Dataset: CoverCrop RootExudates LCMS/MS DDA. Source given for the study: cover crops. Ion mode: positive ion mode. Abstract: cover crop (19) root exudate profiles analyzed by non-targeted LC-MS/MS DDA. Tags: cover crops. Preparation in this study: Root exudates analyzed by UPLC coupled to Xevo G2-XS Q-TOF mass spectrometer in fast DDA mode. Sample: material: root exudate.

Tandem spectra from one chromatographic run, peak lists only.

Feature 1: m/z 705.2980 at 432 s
#1 166.1277=34
#2 247.1073=43
#3 349.0920=32
#4 365.2288=125
#5 391.1017=176
#6 391.1205=40
#7 392.1099=34
#8 413.1116=43
#9 424.1172=66
#10 425.1009=34
#11 426.0759=30
#12 426.3326=43
#13 435.0901=138
#14 457.2461=54
#15 457.2620=66
#16 486.8907=61
#17 518.2154=47
#18 524.7612=32
#19 562.2741=31
#20 583.7106=31
#21 589.1037=37
#22 619.3116=34
#23 635.2839=30
#24 661.3195=1000
#25 661.4785=43
#26 662.3183=573
#27 664.8117=29
#28 687.3666=45

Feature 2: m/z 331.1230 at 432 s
#1 101.0689=628
#2 106.0748=291
#3 107.0492=326
#4 117.0685=756
#5 145.1082=291
#6 148.1117=291
#7 154.0763=267
#8 159.1142=271
#9 159.1224=326
#10 177.1284=349
#11 180.1397=361
#12 189.1389=709
#13 196.2070=395
#14 198.0882=395
#15 201.1095=465
#16 215.1447=453
#17 217.1014=256
#18 221.0920=267
#19 229.1522=349
#20 232.1412=314
#21 233.1325=279
#22 237.1646=477
#23 239.1880=314
#24 249.2044=442
#25 250.1703=593
#26 271.2422=267
#27 291.1558=488
#28 296.1239=1000

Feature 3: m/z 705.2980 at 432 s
#1 219.0887=68
#2 274.0745=71
#3 297.1706=41
#4 305.2761=40
#5 391.0931=117
#6 391.1072=68
#7 396.2134=33
#8 435.0912=227
#9 435.1035=73
#10 453.0741=34
#11 457.2482=90
#12 457.2615=176
#13 457.2802=57
#14 492.7610=48
#15 497.2844=35
#16 502.2922=46
#17 510.7704=81
#18 619.3137=116
#19 661.3213=1000
#20 662.3193=273
#21 679.0841=33

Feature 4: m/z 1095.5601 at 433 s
#1 371.1578=417
#2 438.1897=542
#3 573.1385=917
#4 599.3948=438
#5 620.3541=792
#6 634.9246=542
#7 662.2540=688
#8 698.7861=417
#9 699.1531=646
#10 753.4979=563
#11 773.4557=500
#12 833.4482=438
#13 857.4643=813
#14 903.3467=584
#15 972.7766=500
#16 976.5883=479
#17 978.5219=605
#18 997.4193=417
#19 999.5833=667
#20 1004.3840=417
#21 1014.8320=792
#22 1018.4223=458
#23 1024.9926=584
#24 1035.4619=584
#25 1037.8989=479
#26 1050.4703=1000
#27 1052.1932=521
#28 1056.3794=438

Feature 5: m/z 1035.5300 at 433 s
#1 488.1845=147
#2 569.6802=153
#3 575.3999=178
#4 587.4409=452
#5 627.2693=319
#6 635.3011=147
#7 687.1656=153
#8 720.6198=140
#9 738.4336=191
#10 742.2578=229
#11 742.4004=185
#12 755.2545=147
#13 755.3926=1000
#14 762.4911=172
#15 836.4056=210
#16 849.4082=153
#17 850.3655=140
#18 876.8179=147
#19 954.2469=229
#20 964.2390=178
#21 970.4228=210
#22 975.5357=217
#23 982.4269=159
#24 989.5000=236
#25 995.4529=229
#26 999.4268=204
#27 999.4607=191
#28 1027.8306=178

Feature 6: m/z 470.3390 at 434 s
#1 72.0830=185
#2 97.1002=185
#3 109.1096=265
#4 113.0595=201
#5 149.0216=278
#6 189.0540=878
#7 193.1394=222
#8 207.0631=190
#9 219.1875=201
#10 240.2318=233
#11 247.1008=265
#12 267.1178=180
#13 281.0828=291
#14 287.0978=365
#15 297.0373=508
#16 341.2102=286
#17 355.0808=1000
#18 371.1380=180
#19 409.2447=201
#20 410.2070=227
#21 417.2930=280
#22 425.3179=196
#23 429.1579=206
#24 435.2386=222
#25 438.2068=402
#26 452.1717=196
#27 452.2408=270
#28 453.3036=365

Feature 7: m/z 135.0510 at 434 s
#1 65.0398=116
#2 77.0377=930
#3 77.0491=219
#4 78.0400=59
#5 78.0480=143
#6 79.0552=57
#7 89.0411=103
#8 91.0574=114
#9 92.0300=81
#10 92.0630=49
#11 94.0419=70
#12 95.0589=130
#13 103.0576=62
#14 105.0692=119
#15 107.0496=1000
#16 108.0586=70
#17 115.0508=49
#18 116.0572=70
#19 118.0369=49
#20 119.0458=222
#21 120.0569=65
#22 120.0811=51
#23 121.0895=149
#24 130.9572=59

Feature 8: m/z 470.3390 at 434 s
#1 89.0626=231
#2 109.0747=279
#3 135.0830=239
#4 152.0740=486
#5 153.1302=247
#6 168.0865=303
#7 171.1208=255
#8 189.0547=295
#9 255.1221=271
#10 260.9337=263
#11 261.0292=327
#12 267.2420=239
#13 273.1936=239
#14 283.0742=303
#15 345.0161=271
#16 355.0786=568
#17 355.0946=356
#18 359.2414=247
#19 371.0554=311
#20 374.2202=263
#21 410.1987=231
#22 411.2180=566
#23 430.2646=613
#24 452.2918=398
#25 453.2681=247
#26 453.2870=406
#27 453.3028=670
#28 470.3450=1000

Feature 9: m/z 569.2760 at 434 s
#1 149.1370=319
#2 157.0564=275
#3 171.0065=267
#4 173.1293=334
#5 179.1452=267
#6 186.0940=349
#7 187.1557=290
#8 189.1660=416
#9 207.0764=558
#10 219.0371=386
#11 323.1580=297
#12 363.1479=371
#13 365.2494=565
#14 377.0434=773
#15 377.0591=579
#16 380.1482=349
#17 381.1909=319
#18 395.2034=446
#19 409.2237=802
#20 410.2104=275
#21 421.3433=461
#22 423.2004=736
#23 435.3856=498
#24 437.0617=1000
#25 447.1280=290
#26 447.3612=594
#27 535.2999=483
#28 552.3863=479

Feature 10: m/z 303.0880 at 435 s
#1 69.9801=50
#2 83.0884=57
#3 105.0578=34
#4 111.0844=32
#5 121.0108=65
#6 131.0583=39
#7 142.0508=39
#8 147.1026=32
#9 147.1283=29
#10 148.0203=144
#11 148.0308=56
#12 159.1202=118
#13 161.0228=51
#14 164.1641=40
#15 175.0321=78
#16 176.0164=168
#17 177.0495=28
#18 191.0788=32
#19 203.0269=1000
#20 204.0255=119
#21 234.1345=31
#22 243.1810=46
#23 260.0725=28
#24 263.2058=32
#25 285.1026=585
#26 285.1159=408
#27 285.1610=30
#28 286.1111=115

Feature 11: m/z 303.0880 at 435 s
#1 81.0467=31
#2 83.0845=63
#3 83.0885=70
#4 85.0322=38
#5 97.1099=46
#6 121.0089=50
#7 121.0153=49
#8 131.0650=64
#9 132.0574=33
#10 133.0095=118
#11 148.0212=120
#12 157.1027=76
#13 157.1124=30
#14 169.1051=67
#15 175.0250=31
#16 175.0339=135
#17 175.0482=36
#18 178.0756=37
#19 188.8146=54
#20 203.0295=1000
#21 204.0368=65
#22 225.7400=36
#23 242.1764=63
#24 261.1768=36
#25 284.2591=30
#26 285.1060=696
#27 285.1360=39
#28 286.1101=119

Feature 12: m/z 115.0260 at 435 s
#1 61.0116=94
#2 62.0193=39
#3 63.0234=39
#4 74.0183=121
#5 75.0120=305
#6 75.0212=101
#7 89.0368=357
#8 89.0413=1000
#9 90.0430=39
#10 91.8760=42

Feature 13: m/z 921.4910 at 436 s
#1 141.0158=41
#2 147.1134=35
#3 163.1401=28
#4 163.1537=53
#5 173.1396=33
#6 175.1454=33
#7 177.0346=42
#8 177.1608=75
#9 177.1701=48
#10 189.1667=32
#11 203.1936=32
#12 204.1797=32
#13 215.1768=55
#14 229.1957=60
#15 229.2053=79
#16 243.2057=44
#17 269.2265=111
#18 284.2473=30
#19 295.2494=46
#20 317.0660=34
#21 335.0611=29
#22 405.3520=973
#23 405.3772=61
#24 406.3575=176
#25 423.3591=42
#26 423.3689=96
#27 424.3675=44
#28 921.4968=1000

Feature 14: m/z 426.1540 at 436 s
#1 81.0788=123
#2 101.0595=355
#3 107.0849=125
#4 107.0948=114
#5 109.0997=148
#6 109.1056=97
#7 115.0559=98
#8 149.1396=143
#9 150.1345=100
#10 162.1428=98
#11 165.1291=129
#12 172.0723=102
#13 205.1873=100
#14 213.1633=110
#15 217.2002=118
#16 283.2237=148
#17 301.1199=108
#18 328.1929=220
#19 337.1355=162
#20 345.2319=112
#21 355.2387=104
#22 382.1939=1000
#23 382.2108=616
#24 383.1957=148
#25 383.2144=346
#26 386.2298=99
#27 391.2367=189
#28 409.2899=96

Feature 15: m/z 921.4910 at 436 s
#1 141.0273=45
#2 159.0314=41
#3 160.0368=31
#4 163.1471=81
#5 177.1669=33
#6 189.1586=56
#7 201.1655=33
#8 203.1825=53
#9 215.1773=36
#10 229.1948=90
#11 240.1886=32
#12 243.2081=48
#13 246.1936=33
#14 255.2111=51
#15 257.2408=35
#16 267.2276=38
#17 269.2206=62
#18 269.2315=58
#19 353.0833=32
#20 405.3522=700
#21 405.3769=54
#22 406.3572=96
#23 406.3736=68
#24 423.3642=44
#25 570.4358=33
#26 822.2545=38
#27 848.7937=33
#28 921.4932=1000

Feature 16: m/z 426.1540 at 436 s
#1 95.0900=180
#2 100.1144=77
#3 101.0579=128
#4 101.0638=86
#5 121.1049=108
#6 126.1299=64
#7 133.0677=49
#8 133.0885=65
#9 153.0991=85
#10 160.1313=49
#11 161.1348=91
#12 163.1468=90
#13 183.1445=82
#14 190.1759=87
#15 203.1863=72
#16 217.2027=57
#17 228.0491=51
#18 240.1458=64
#19 257.1162=65
#20 274.2294=67
#21 302.1452=54
#22 302.2611=67
#23 330.0430=49
#24 331.6653=52
#25 365.2038=72
#26 382.1986=1000
#27 382.2203=106
#28 383.2066=199

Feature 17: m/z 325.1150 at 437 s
#1 93.0727=95
#2 95.0563=61
#3 107.0497=1000
#4 107.0937=55
#5 111.0793=51
#6 121.0333=117
#7 121.0965=66
#8 123.0436=90
#9 123.0794=150
#10 147.0404=102
#11 149.0240=128
#12 161.1004=52
#13 161.1105=94
#14 163.0392=600
#15 163.0509=110
#16 164.0408=46
#17 169.0345=88
#18 173.1398=50
#19 175.0362=52
#20 223.1535=55
#21 231.1006=127
#22 240.0981=46
#23 241.0860=85
#24 243.1795=91
#25 266.2516=57
#26 269.0877=147
#27 270.0818=95
#28 279.1466=57

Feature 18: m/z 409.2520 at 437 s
#1 101.0541=684
#2 101.0630=1000
#3 107.0509=412
#4 107.0896=717
#5 129.1096=532
#6 135.1151=402
#7 159.0845=684
#8 171.1285=423
#9 184.0004=369
#10 192.1892=434
#11 193.0534=391
#12 193.1933=347
#13 213.1337=423
#14 225.1741=803
#15 229.1636=358
#16 235.1468=630
#17 265.1800=478
#18 268.1289=478
#19 280.1759=304
#20 291.1796=434
#21 303.2212=358
#22 319.1144=456
#23 320.1775=879
#24 324.2078=412
#25 347.3145=489
#26 349.2778=315
#27 369.1175=521
#28 393.2607=358

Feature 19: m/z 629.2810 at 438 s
#1 204.0653=60
#2 218.0782=78
#3 287.1439=70
#4 325.1192=69
#5 337.1194=372
#6 338.1267=60
#7 339.1382=58
#8 416.1905=60
#9 430.1757=95
#10 433.2022=387
#11 434.2018=247
#12 434.2198=75
#13 448.1826=171
#14 460.1857=514
#15 461.1810=112
#16 461.2000=211
#17 462.2012=125
#18 474.2059=606
#19 475.2064=365
#20 475.2297=64
#21 476.2147=194
#22 477.2353=69
#23 506.2239=87
#24 507.2353=159
#25 508.2414=59
#26 579.2599=127
#27 597.2709=1000
#28 598.2740=349

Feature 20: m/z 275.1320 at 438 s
#1 79.0527=527
#2 92.0603=446
#3 93.0736=486
#4 105.0672=547
#5 116.0656=317
#6 117.0792=304
#7 119.0997=250
#8 121.0692=250
#9 133.0984=297
#10 135.0998=304
#11 144.0838=264
#12 145.1012=534
#13 151.0967=264
#14 159.0813=236
#15 193.0991=297
#16 194.1938=351
#17 199.1588=1000
#18 215.1583=277
#19 218.0988=304
#20 230.0915=261
#21 230.1011=225
#22 230.1864=277
#23 232.2082=311
#24 233.1772=291
#25 235.1764=297
#26 246.1217=473
#27 247.0813=250
#28 247.1722=264

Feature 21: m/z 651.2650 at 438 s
#1 311.1383=63
#2 498.2084=39
#3 575.2673=77
#4 576.2703=24
#5 619.2541=1000
#6 620.2565=287

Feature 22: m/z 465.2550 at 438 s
#1 131.0913=419
#2 147.1225=608
#3 149.1236=811
#4 151.0787=419
#5 153.0349=378
#6 164.1496=419
#7 183.1299=635
#8 213.0900=906
#9 221.0879=487
#10 224.1326=500
#11 231.1036=432
#12 258.1089=581
#13 289.1934=554
#14 308.2355=540
#15 329.8423=405
#16 334.3119=446
#17 339.6910=459
#18 343.0887=405
#19 350.3053=743
#20 363.1064=513
#21 377.1167=540
#22 412.3142=405
#23 419.2029=540
#24 423.1669=446
#25 424.1644=419
#26 425.1827=1000
#27 429.1111=568
#28 429.2552=392

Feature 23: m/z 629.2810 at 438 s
#1 151.0986=73
#2 204.0693=203
#3 282.1189=74
#4 285.1307=118
#5 325.1154=181
#6 337.1204=624
#7 338.1242=76
#8 340.1470=91
#9 430.1707=127
#10 433.2026=305
#11 434.2047=330
#12 448.1914=138
#13 448.2050=87
#14 449.1960=98
#15 460.1905=660
#16 461.1801=184
#17 461.1956=399
#18 462.1996=246
#19 462.2154=110
#20 474.2060=1000
#21 475.2083=237
#22 475.2289=176
#23 476.2225=130
#24 507.2301=115
#25 579.2593=98
#26 597.2430=98
#27 597.2728=926
#28 598.2784=434

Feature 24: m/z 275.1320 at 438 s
#1 81.0692=266
#2 84.9663=506
#3 91.0531=320
#4 93.0721=393
#5 105.0698=1000
#6 107.0928=360
#7 108.9772=184
#8 119.0861=418
#9 129.0718=513
#10 131.0410=247
#11 131.0885=259
#12 133.0953=207
#13 133.1017=230
#14 135.1056=316
#15 150.1003=291
#16 159.1156=291
#17 169.1006=238
#18 175.1399=188
#19 192.0795=196
#20 198.8937=184
#21 217.1913=228
#22 219.1025=424
#23 219.1380=190
#24 219.1875=196
#25 230.0964=582
#26 232.1134=342
#27 233.1763=393
#28 260.1439=386

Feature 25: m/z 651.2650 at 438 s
#1 311.1450=40
#2 497.1913=29
#3 575.2607=52
#4 575.3034=33
#5 619.2535=1000
#6 620.2556=269

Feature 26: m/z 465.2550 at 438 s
#1 100.0814=137
#2 105.0752=266
#3 135.0840=164
#4 174.0389=133
#5 180.1442=141
#6 184.0753=188
#7 207.0688=145
#8 240.0758=172
#9 264.1713=156
#10 294.1801=121
#11 324.2217=242
#12 339.1456=160
#13 340.2010=176
#14 358.2243=172
#15 377.2578=152
#16 380.1785=192
#17 389.1619=149
#18 406.2351=164
#19 407.2458=215
#20 424.1739=430
#21 425.1644=155
#22 425.3792=125
#23 447.1979=149
#24 447.2638=152
#25 448.2551=199
#26 448.2840=129
#27 450.1908=184
#28 465.2561=1000

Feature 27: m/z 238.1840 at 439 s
#1 55.0560=97
#2 79.0549=109
#3 83.0884=282
#4 93.0758=113
#5 95.0825=121
#6 97.0647=133
#7 97.1004=103
#8 100.0842=129
#9 111.1211=92
#10 115.1378=109
#11 116.1104=86
#12 119.0334=94
#13 119.0836=140
#14 121.1025=185
#15 139.1067=131
#16 141.0786=94
#17 147.1245=205
#18 156.1410=230
#19 156.1502=103
#20 189.1603=88
#21 194.1036=103
#22 209.1232=246
#23 210.1290=232
#24 222.1300=468
#25 223.1244=269
#26 223.1365=1000
#27 223.1476=400
#28 224.1475=216

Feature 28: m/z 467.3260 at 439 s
#1 83.0859=720
#2 84.0951=1000
#3 121.1039=622
#4 123.1173=567
#5 135.1138=464
#6 137.1329=586
#7 138.0991=549
#8 143.0843=537
#9 149.1374=829
#10 175.1444=897
#11 201.1628=939
#12 205.1576=488
#13 231.1677=488
#14 231.1783=490
#15 241.2085=464
#16 254.2124=403
#17 281.1714=403
#18 285.2276=451
#19 289.1971=439
#20 296.1174=427
#21 301.1333=500
#22 320.2019=427
#23 371.1597=659
#24 385.1976=525
#25 387.1769=415
#26 423.2879=525
#27 449.3281=464
#28 449.3853=525

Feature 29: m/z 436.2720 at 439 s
#1 107.0914=50
#2 117.0811=83
#3 119.0792=49
#4 120.0776=54
#5 137.1312=59
#6 149.1324=54
#7 187.0763=72
#8 195.1019=50
#9 199.1517=49
#10 229.1909=51
#11 278.2154=66
#12 281.1833=70
#13 303.2691=365
#14 304.2616=51
#15 304.2784=62
#16 313.2575=57
#17 331.2662=1000
#18 332.2640=55
#19 332.2770=174
#20 379.2522=50
#21 390.2901=51
#22 395.1504=64
#23 418.2829=64
#24 418.3052=80
#25 419.2920=64
#26 419.3058=62
#27 419.3260=64
#28 436.2737=87

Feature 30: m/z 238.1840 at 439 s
#1 69.0695=79
#2 69.0773=167
#3 83.0866=168
#4 86.0637=57
#5 93.0711=174
#6 97.1009=136
#7 107.0900=72
#8 111.0432=94
#9 114.0949=106
#10 116.1096=249
#11 125.0439=59
#12 130.1615=128
#13 146.1102=74
#14 147.1234=70
#15 184.1142=68
#16 189.1721=96
#17 194.0979=79
#18 208.0796=60
#19 208.1092=150
#20 208.1162=63
#21 208.1299=81
#22 209.1117=89
#23 209.1296=270
#24 211.1425=110
#25 222.1235=427
#26 222.1344=484
#27 223.1359=1000
#28 224.1379=206

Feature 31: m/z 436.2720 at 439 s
#1 119.0714=53
#2 149.0300=55
#3 155.1531=105
#4 171.1178=66
#5 175.1160=84
#6 175.1483=79
#7 203.0720=57
#8 203.1498=126
#9 226.1892=68
#10 229.1933=62
#11 253.1817=62
#12 289.1450=68
#13 297.2537=70
#14 303.2706=241
#15 315.1320=66
#16 331.2654=1000
#17 332.2729=400
#18 358.1138=87
#19 377.1960=126
#20 392.2506=224
#21 395.1862=79
#22 414.0359=126
#23 418.3023=76
#24 419.2303=67
#25 419.2422=62
#26 419.2863=62
#27 419.3039=209
#28 436.2674=420

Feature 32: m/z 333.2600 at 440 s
#1 95.0581=41
#2 96.0417=107
#3 97.0457=35
#4 109.1056=53
#5 110.0596=38
#6 118.0682=38
#7 124.1128=51
#8 128.1048=38
#9 133.1094=63
#10 136.1131=46
#11 147.0793=37
#12 152.1074=505
#13 154.1225=84
#14 169.1402=46
#15 177.0951=46
#16 178.1254=196
#17 179.1235=81
#18 190.0236=38
#19 199.1113=40
#20 206.1294=47
#21 208.2132=38
#22 224.1957=38
#23 234.1874=1000
#24 235.1932=120
#25 251.2134=49
#26 252.1384=40
#27 315.2838=182
#28 316.2869=46

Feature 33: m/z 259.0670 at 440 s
#1 65.0441=45
#2 91.0508=40
#3 91.0561=38
#4 93.0374=269
#5 105.0675=31
#6 107.0502=36
#7 119.0912=36
#8 121.0277=1000
#9 121.0365=363
#10 122.0329=119
#11 128.0651=52
#12 129.0643=31
#13 130.0796=33
#14 131.0874=46
#15 142.0787=36
#16 147.1117=39
#17 160.1065=35
#18 165.0706=58
#19 174.1193=33
#20 185.0973=85
#21 187.1439=59
#22 198.0676=88
#23 201.1633=54
#24 204.0853=41
#25 213.0955=185
#26 214.0938=34
#27 217.0944=39
#28 241.0925=36

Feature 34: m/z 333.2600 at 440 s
#1 69.0739=37
#2 91.0592=40
#3 95.0695=44
#4 96.0406=46
#5 96.0480=70
#6 96.0537=116
#7 135.0524=35
#8 137.1345=38
#9 142.1254=59
#10 152.1089=613
#11 158.9902=38
#12 160.0919=37
#13 178.1065=45
#14 178.1181=115
#15 194.0486=53
#16 199.0927=36
#17 218.1978=35
#18 234.1876=1000
#19 235.1906=96
#20 251.2157=80
#21 252.0978=45
#22 259.2144=50
#23 261.1297=35
#24 265.1306=41
#25 274.0721=39
#26 287.1649=63
#27 315.2853=44
#28 316.2878=62

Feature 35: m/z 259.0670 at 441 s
#1 91.0559=62
#2 91.0627=101
#3 93.0332=99
#4 93.0408=162
#5 99.0835=62
#6 109.1068=54
#7 121.0275=1000
#8 121.0343=579
#9 122.0337=66
#10 127.0536=66
#11 130.0705=82
#12 132.0794=96
#13 142.0844=75
#14 146.0904=67
#15 147.1203=98
#16 152.0661=72
#17 157.0648=67
#18 177.1054=93
#19 185.0916=74
#20 195.0789=79
#21 198.0622=105
#22 200.1522=62
#23 213.0898=145
#24 213.0971=66
#25 215.1753=85
#26 229.1877=121
#27 231.1972=61
#28 244.1576=57

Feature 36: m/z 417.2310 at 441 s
#1 72.0800=151
#2 72.0846=69
#3 105.0733=62
#4 131.0818=54
#5 168.1487=48
#6 181.0517=65
#7 186.1491=1000
#8 187.1495=115
#9 187.1607=265
#10 195.0981=48
#11 214.1449=84
#12 215.1501=48
#13 237.1357=46
#14 248.1626=52
#15 286.1641=64
#16 289.0799=110
#17 311.1826=61
#18 317.1599=54
#19 319.1445=67
#20 320.1885=62
#21 329.2043=61
#22 353.2104=55
#23 374.2023=45
#24 377.1969=75
#25 377.2195=71
#26 398.1869=49
#27 399.2097=122
#28 400.2893=81

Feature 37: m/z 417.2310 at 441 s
#1 72.0755=83
#2 72.0818=130
#3 72.0892=72
#4 79.0592=60
#5 126.0720=105
#6 137.0628=70
#7 176.0694=76
#8 177.0816=85
#9 177.0995=56
#10 179.0351=97
#11 181.0523=109
#12 186.1510=1000
#13 199.0917=78
#14 201.1022=157
#15 224.1489=124
#16 241.1588=68
#17 244.0178=54
#18 247.1961=66
#19 254.1247=78
#20 270.2513=64
#21 289.1133=64
#22 318.0933=54
#23 335.2032=66
#24 341.1998=117
#25 349.1429=58
#26 364.2952=64
#27 377.2229=227
#28 417.2280=443

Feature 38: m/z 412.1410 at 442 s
#1 121.0284=27
#2 121.0372=31
#3 129.0658=24
#4 137.0587=181
#5 140.0714=40
#6 149.0225=501
#7 149.0307=134
#8 150.1407=31
#9 159.1282=96
#10 179.1104=28
#11 186.1341=25
#12 189.0560=552
#13 193.0821=24
#14 194.0466=238
#15 207.0656=183
#16 262.1062=110
#17 276.1241=1000
#18 277.1137=32
#19 277.1288=86
#20 281.0466=104
#21 297.0399=882
#22 297.2960=24
#23 316.0767=27
#24 331.1576=31
#25 352.1636=46
#26 355.0857=312
#27 372.1823=31
#28 377.7959=43

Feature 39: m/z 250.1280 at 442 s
#1 131.0618=24
#2 138.1452=28
#3 145.1138=40
#4 148.1257=32
#5 180.0845=28
#6 181.0899=30
#7 195.0959=30
#8 199.1441=29
#9 205.0938=24
#10 206.0900=37
#11 208.1106=71
#12 209.1233=22
#13 214.1257=21
#14 220.1083=91
#15 221.1198=114
#16 222.1270=211
#17 234.1159=24
#18 234.1317=144
#19 235.1384=1000
#20 236.1385=179

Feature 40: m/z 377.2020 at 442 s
#1 94.0810=367
#2 119.0917=378
#3 126.0986=378
#4 128.0624=433
#5 128.0680=433
#6 135.0794=1000
#7 137.0143=322
#8 149.0194=322
#9 153.1144=444
#10 159.0895=433
#11 189.0951=552
#12 189.1347=456
#13 200.0887=567
#14 214.1409=463
#15 217.1053=389
#16 234.1241=333
#17 240.0464=733
#18 241.0530=578
#19 263.1520=422
#20 272.1266=878
#21 287.1450=800
#22 297.0317=489
#23 317.0314=400
#24 319.1932=578
#25 323.1822=433
#26 350.1449=422
#27 360.2606=333
#28 360.3427=456

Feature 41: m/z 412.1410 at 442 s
#1 81.0741=65
#2 107.0492=37
#3 121.0290=51
#4 137.0628=131
#5 149.0191=230
#6 149.0269=592
#7 154.0571=31
#8 177.0766=38
#9 189.0550=424
#10 194.0485=337
#11 207.0641=165
#12 207.0759=68
#13 223.0380=34
#14 247.0955=87
#15 251.0816=59
#16 262.1195=102
#17 276.1263=796
#18 277.1174=55
#19 277.1275=59
#20 288.1198=45
#21 288.1414=37
#22 297.0390=1000
#23 297.0544=230
#24 298.0413=46
#25 355.0690=84
#26 355.0859=168
#27 371.1924=37
#28 371.2361=37

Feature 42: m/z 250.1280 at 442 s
#1 81.0351=28
#2 81.0717=26
#3 107.0824=22
#4 122.0265=22
#5 135.0490=24
#6 188.0000=22
#7 191.1524=43
#8 193.1094=20
#9 203.0800=37
#10 206.0960=33
#11 207.1036=37
#12 207.1170=51
#13 208.1078=28
#14 208.1155=32
#15 220.1137=64
#16 221.1223=154
#17 222.1292=311
#18 223.1313=41
#19 234.1227=57
#20 234.1348=87
#21 235.1358=1000
#22 236.1411=112
#23 250.1303=26

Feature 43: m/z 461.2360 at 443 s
#1 120.0802=291
#2 133.0812=370
#3 176.1513=291
#4 176.9395=379
#5 177.1348=405
#6 190.0563=264
#7 196.1377=308
#8 220.0746=396
#9 228.1044=330
#10 248.2341=317
#11 249.1589=335
#12 270.1981=282
#13 272.1025=317
#14 274.1842=273
#15 294.1302=855
#16 313.2287=335
#17 335.2183=291
#18 341.1629=344
#19 379.1243=1000
#20 384.1835=476
#21 399.2247=670
#22 403.2318=476
#23 415.1999=264
#24 417.2669=463
#25 443.2338=758
#26 443.2740=837
#27 444.1991=264
#28 444.2749=388

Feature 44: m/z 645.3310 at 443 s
#1 149.0307=471
#2 171.0500=586
#3 209.1639=586
#4 276.1419=414
#5 278.0766=486
#6 303.6812=957
#7 342.1945=428
#8 355.0850=643
#9 360.0978=543
#10 374.2756=428
#11 392.0909=428
#12 398.0963=571
#13 408.2654=428
#14 428.9275=471
#15 430.1773=600
#16 477.1595=528
#17 484.6848=1000
#18 516.1621=528
#19 543.2437=471
#20 564.2751=500
#21 597.3993=700
#22 599.2054=686
#23 601.2379=829
#24 601.3300=829
#25 624.3874=557
#26 627.3251=428
#27 629.3321=428
#28 631.8218=514

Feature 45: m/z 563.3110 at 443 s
#1 149.0240=139
#2 163.0988=124
#3 265.1050=195
#4 265.1423=120
#5 272.2159=139
#6 284.0575=193
#7 315.2089=128
#8 341.2139=179
#9 370.1780=120
#10 379.1718=142
#11 384.6975=142
#12 385.1492=157
#13 403.1103=149
#14 403.8492=128
#15 413.2798=157
#16 419.7271=124
#17 457.1775=131
#18 482.1123=175
#19 488.2836=204
#20 502.2877=117
#21 522.3127=117
#22 523.3143=307
#23 545.2828=198
#24 545.3452=120
#25 546.2075=153
#26 546.2834=244
#27 547.3144=124
#28 563.3110=1000

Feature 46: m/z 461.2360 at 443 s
#1 98.0987=453
#2 123.0543=619
#3 125.0827=453
#4 133.1089=584
#5 154.0997=750
#6 193.0503=345
#7 195.0546=405
#8 225.1647=667
#9 240.9783=357
#10 251.1275=1000
#11 257.1367=345
#12 262.1590=440
#13 264.1291=393
#14 267.0988=393
#15 269.2048=929
#16 291.1890=595
#17 321.1567=440
#18 326.1543=524
#19 342.2148=453
#20 363.2679=584
#21 377.1276=417
#22 379.1255=488
#23 401.1983=405
#24 401.2331=512
#25 420.1062=643
#26 443.2766=958
#27 443.3292=369
#28 444.2572=798

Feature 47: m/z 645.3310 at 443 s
#1 105.0422=697
#2 140.0659=711
#3 157.0470=487
#4 173.0938=526
#5 207.0668=546
#6 219.2175=447
#7 250.1738=750
#8 341.1763=605
#9 385.7067=421
#10 443.2461=1000
#11 457.4027=500
#12 464.0989=421
#13 465.3302=684
#14 470.3118=421
#15 470.3444=974
#16 475.3552=487
#17 480.2523=500
#18 487.1877=948
#19 551.2479=434
#20 585.2912=487
#21 589.1097=579
#22 603.3223=671
#23 607.1281=461
#24 609.1232=1000
#25 613.8521=434
#26 616.3436=724
#27 627.3210=645
#28 637.8029=487

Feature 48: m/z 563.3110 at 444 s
#1 91.0595=320
#2 112.1123=345
#3 151.0427=236
#4 161.0192=249
#5 163.0839=281
#6 165.0934=320
#7 207.0668=505
#8 265.1063=192
#9 265.1177=269
#10 291.1831=173
#11 300.1946=358
#12 315.2047=179
#13 326.6919=211
#14 364.1965=281
#15 387.0438=217
#16 399.6821=217
#17 429.2885=217
#18 435.2251=256
#19 447.2506=217
#20 454.3002=217
#21 455.1583=192
#22 471.1580=179
#23 519.2885=409
#24 525.3445=326
#25 538.5613=192
#26 546.1030=230
#27 553.1801=185
#28 563.3070=1000

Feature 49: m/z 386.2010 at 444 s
#1 83.0876=36
#2 91.0598=47
#3 100.0823=29
#4 109.1078=36
#5 125.1016=36
#6 131.0943=24
#7 137.0923=23
#8 160.0793=26
#9 167.0189=41
#10 173.0945=68
#11 175.1081=33
#12 194.1602=25
#13 195.0704=33
#14 221.1211=29
#15 280.1535=23
#16 296.1967=62
#17 297.1817=273
#18 297.1992=43
#19 298.1884=84
#20 299.1625=30
#21 304.2054=36
#22 304.2387=24
#23 315.1907=1000
#24 316.1977=201
#25 316.2578=29
#26 332.1888=41
#27 341.2052=42
#28 351.1939=24

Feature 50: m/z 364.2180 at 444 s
#1 90.0558=36
#2 91.0563=72
#3 105.0649=36
#4 105.0739=57
#5 121.0665=42
#6 129.0713=37
#7 131.0812=46
#8 131.0869=96
#9 135.0780=54
#10 135.1188=49
#11 143.0862=60
#12 145.0957=52
#13 145.1056=51
#14 149.0921=68
#15 157.1010=50
#16 159.1187=86
#17 163.1118=72
#18 173.1299=72
#19 175.1119=51
#20 239.1766=37
#21 247.2164=39
#22 257.1953=67
#23 275.1996=1000
#24 276.1964=40
#25 276.2092=196
#26 276.2206=41
#27 293.2106=70
#28 318.2456=140

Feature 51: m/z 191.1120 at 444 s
#1 68.9810=214
#2 77.0387=283
#3 79.0516=317
#4 81.0727=509
#5 91.0544=752
#6 91.0605=399
#7 93.0678=629
#8 95.0500=270
#9 105.0685=416
#10 105.0744=328
#11 106.0764=210
#12 107.0841=458
#13 115.0542=330
#14 117.0746=205
#15 119.0858=272
#16 121.0654=1000
#17 121.1015=181
#18 128.0653=252
#19 130.0793=283
#20 131.0856=352
#21 131.0950=258
#22 133.0550=258
#23 135.0782=275
#24 143.0847=218
#25 148.0871=254
#26 150.0554=189
#27 151.0507=204
#28 165.0730=241
